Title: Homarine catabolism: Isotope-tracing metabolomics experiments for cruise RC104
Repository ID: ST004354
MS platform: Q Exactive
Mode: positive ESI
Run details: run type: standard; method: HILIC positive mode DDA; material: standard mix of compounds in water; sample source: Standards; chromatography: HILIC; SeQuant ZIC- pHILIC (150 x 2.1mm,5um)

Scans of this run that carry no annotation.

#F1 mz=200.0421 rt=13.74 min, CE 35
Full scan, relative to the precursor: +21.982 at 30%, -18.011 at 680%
**mid-size peaks [8 to 33%]** 134.963	136.000	153.866
**big peaks [over 33%]** 113.108	132.966	150.976	152.974	154.010	159.016	176.951	176.980	177.026	194.987

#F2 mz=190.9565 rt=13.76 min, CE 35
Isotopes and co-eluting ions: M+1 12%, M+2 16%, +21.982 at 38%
**small peaks [up to 8%]** 62.027	79.094	117.075	152.128	167.942
**big peaks [over 33%]** 190.956

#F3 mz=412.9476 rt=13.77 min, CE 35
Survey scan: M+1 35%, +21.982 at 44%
**big peaks [over 33%]** 60.082	69.895	72.953	83.032	102.016	133.044	150.091	184.891	192.851	206.824	208.967	227.030	227.043	252.978	258.191	293.958	334.881	342.863

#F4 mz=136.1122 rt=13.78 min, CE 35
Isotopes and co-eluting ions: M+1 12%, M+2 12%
**small peaks [up to 8%]** 121.089
**big peaks [over 33%]** 136.112

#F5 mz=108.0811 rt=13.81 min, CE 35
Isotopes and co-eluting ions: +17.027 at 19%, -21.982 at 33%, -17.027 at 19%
**small peaks [up to 8%]** 52.929	62.944	76.018	81.045
**big peaks [over 33%]** 108.081

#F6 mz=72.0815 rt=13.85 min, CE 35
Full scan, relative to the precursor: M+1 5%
**mid-size peaks [8 to 33%]** 55.055	57.058
**big peaks [over 33%]** 72.082

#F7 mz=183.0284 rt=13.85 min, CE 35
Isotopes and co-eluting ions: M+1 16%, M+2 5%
**small peaks [up to 8%]** 136.000	153.010	154.010	166.134	176.025	183.029
**mid-size peaks [8 to 33%]** 110.072	160.012
**big peaks [over 33%]** 136.997	155.007	178.023

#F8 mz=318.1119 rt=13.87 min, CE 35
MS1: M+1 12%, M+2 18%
**small peaks [up to 8%]** 69.946	103.965	148.184	206.150	268.947	275.757	277.087	286.060	286.928	292.924	303.959
**mid-size peaks [8 to 33%]** 201.007	219.018	230.033	254.033	268.049	270.065	272.045	272.081	288.075	294.937	318.113
**big peaks [over 33%]** 248.044	290.091	295.096	313.107

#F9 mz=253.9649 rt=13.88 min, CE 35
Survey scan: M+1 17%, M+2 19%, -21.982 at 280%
**mid-size peaks [8 to 33%]** 248.947	253.965
**big peaks [over 33%]** 212.939	230.949

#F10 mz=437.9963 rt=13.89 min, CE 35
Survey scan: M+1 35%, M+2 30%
**mid-size peaks [8 to 33%]** 63.039	64.997	111.936	114.850	301.997	326.885	332.706	336.316	370.878	384.132
**big peaks [over 33%]** 218.046	218.059	274.960

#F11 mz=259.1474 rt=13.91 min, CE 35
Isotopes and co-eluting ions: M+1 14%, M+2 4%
**mid-size peaks [8 to 33%]** 63.945	87.946	158.864	194.951	209.967	212.960	217.158	219.139	219.152	231.174	233.980	236.005
**big peaks [over 33%]** 212.976	212.988	235.992

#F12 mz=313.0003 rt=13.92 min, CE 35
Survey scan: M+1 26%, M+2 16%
**mid-size peaks [8 to 33%]** 95.134	134.999	153.010	160.830	173.077	176.025	179.090	180.074	181.031	197.100	199.042	199.999	209.077	215.099	216.083	220.799	223.104	250.080	251.099	252.083	271.931	277.082	282.936	289.941	307.938
**big peaks [over 33%]** 91.055	149.023	158.015	217.925	269.109	286.906	287.120	295.103	304.919

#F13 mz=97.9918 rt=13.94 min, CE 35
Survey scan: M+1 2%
**big peaks [over 33%]** 56.966

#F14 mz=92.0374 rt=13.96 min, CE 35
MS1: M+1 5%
**small peaks [up to 8%]** 78.062
**mid-size peaks [8 to 33%]** 65.027	75.890
**big peaks [over 33%]** 52.019

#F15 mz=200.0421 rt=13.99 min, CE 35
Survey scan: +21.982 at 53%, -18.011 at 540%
**mid-size peaks [8 to 33%]** 57.071	58.038	72.887	72.944	72.947	76.027	134.013	135.992	137.124	144.151	151.978	153.973	160.982	176.203	194.061	198.084
**big peaks [over 33%]** 113.108	132.966	136.000	150.977	152.974	154.010	158.978	159.016	176.951	176.980	177.027	194.987

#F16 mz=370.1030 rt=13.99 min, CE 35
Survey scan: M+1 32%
**mid-size peaks [8 to 33%]** 62.041	67.088	83.997	154.117	160.155	209.968	227.014	231.077	250.981	265.832	267.076	285.088	311.066
**big peaks [over 33%]** 214.013	232.024	329.077	347.088

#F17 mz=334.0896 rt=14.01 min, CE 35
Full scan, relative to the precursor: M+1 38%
**small peaks [up to 8%]** 64.988	131.123	192.183	205.832	216.984	266.299	270.048	274.947	301.997
**mid-size peaks [8 to 33%]** 220.024	220.037	286.043	310.915	311.074	329.083
**big peaks [over 33%]** 288.058	306.068

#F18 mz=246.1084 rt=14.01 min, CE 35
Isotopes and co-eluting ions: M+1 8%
**small peaks [up to 8%]** 71.050	88.040	88.076	128.954	134.045	178.963	219.957	222.953	228.098
**mid-size peaks [8 to 33%]** 196.974	246.109
**big peaks [over 33%]** 70.066

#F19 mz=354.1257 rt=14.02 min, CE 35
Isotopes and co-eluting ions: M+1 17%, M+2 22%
**small peaks [up to 8%]** 54.988	69.888	73.982	135.889	155.066	189.120	204.220	328.862
**mid-size peaks [8 to 33%]** 173.077	193.991	196.138	206.078	209.077	212.001	215.099	216.083	217.006	224.088	225.120	227.026	227.087	233.110	241.115	251.099	252.083	270.093	286.907	304.917	354.126
**big peaks [over 33%]** 269.110	287.120	313.100	331.110

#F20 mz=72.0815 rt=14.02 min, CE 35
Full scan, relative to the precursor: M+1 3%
**small peaks [up to 8%]** 56.050
**mid-size peaks [8 to 33%]** 55.055	57.058
**big peaks [over 33%]** 72.081

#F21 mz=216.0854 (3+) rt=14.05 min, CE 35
**small peaks [up to 8%]** 53.039	72.082	159.031	174.947	192.956	192.990	210.965	211.000	228.966
**mid-size peaks [8 to 33%]** 57.071	105.045	142.004	216.086
**big peaks [over 33%]** 95.050	142.996	160.023

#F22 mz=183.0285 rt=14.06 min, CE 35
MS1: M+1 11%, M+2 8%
**small peaks [up to 8%]** 110.072	136.000	153.010	154.010	166.134	176.025
**big peaks [over 33%]** 136.997	155.007	160.012	178.023

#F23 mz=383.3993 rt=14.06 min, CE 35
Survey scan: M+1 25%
**big peaks [over 33%]** 69.929	174.009	193.133	227.030	264.925	266.212	266.957	267.958	284.932	290.925	307.939

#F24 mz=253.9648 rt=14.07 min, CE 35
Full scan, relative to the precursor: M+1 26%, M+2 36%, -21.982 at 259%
**mid-size peaks [8 to 33%]** 248.947	253.965
**big peaks [over 33%]** 212.938	230.949

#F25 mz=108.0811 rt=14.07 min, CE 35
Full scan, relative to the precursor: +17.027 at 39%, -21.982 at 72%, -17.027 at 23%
**small peaks [up to 8%]** 66.941	75.088	81.045
**big peaks [over 33%]** 108.081

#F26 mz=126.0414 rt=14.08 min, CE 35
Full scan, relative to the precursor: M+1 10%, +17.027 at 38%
**mid-size peaks [8 to 33%]** 51.030	84.012	84.928	102.938	105.109	109.076	118.891	120.014	120.982
**big peaks [over 33%]** 85.051	101.026	102.022	103.026	119.036	120.033	121.015	121.036

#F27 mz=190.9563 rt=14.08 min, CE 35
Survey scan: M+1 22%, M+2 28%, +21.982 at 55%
**small peaks [up to 8%]** 69.882	72.910	117.074	148.112	177.001
**mid-size peaks [8 to 33%]** 108.905
**big peaks [over 33%]** 190.956

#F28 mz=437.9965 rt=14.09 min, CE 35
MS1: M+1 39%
**mid-size peaks [8 to 33%]** 74.023	74.053	87.902	198.152	239.149	277.969	326.886	327.843	389.100
**big peaks [over 33%]** 274.960

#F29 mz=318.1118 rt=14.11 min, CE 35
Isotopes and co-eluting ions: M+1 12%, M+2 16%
**small peaks [up to 8%]** 69.905	170.203	174.847	174.892	201.007	227.040	268.947	272.957	286.059
**mid-size peaks [8 to 33%]** 219.017	230.033	254.033	268.049	270.065	272.044	272.080	288.076	292.922	294.938	318.113
**big peaks [over 33%]** 248.044	290.091	295.096	313.107

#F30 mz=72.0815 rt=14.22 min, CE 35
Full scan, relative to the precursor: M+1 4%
**small peaks [up to 8%]** 57.058
**mid-size peaks [8 to 33%]** 55.055
**big peaks [over 33%]** 72.082
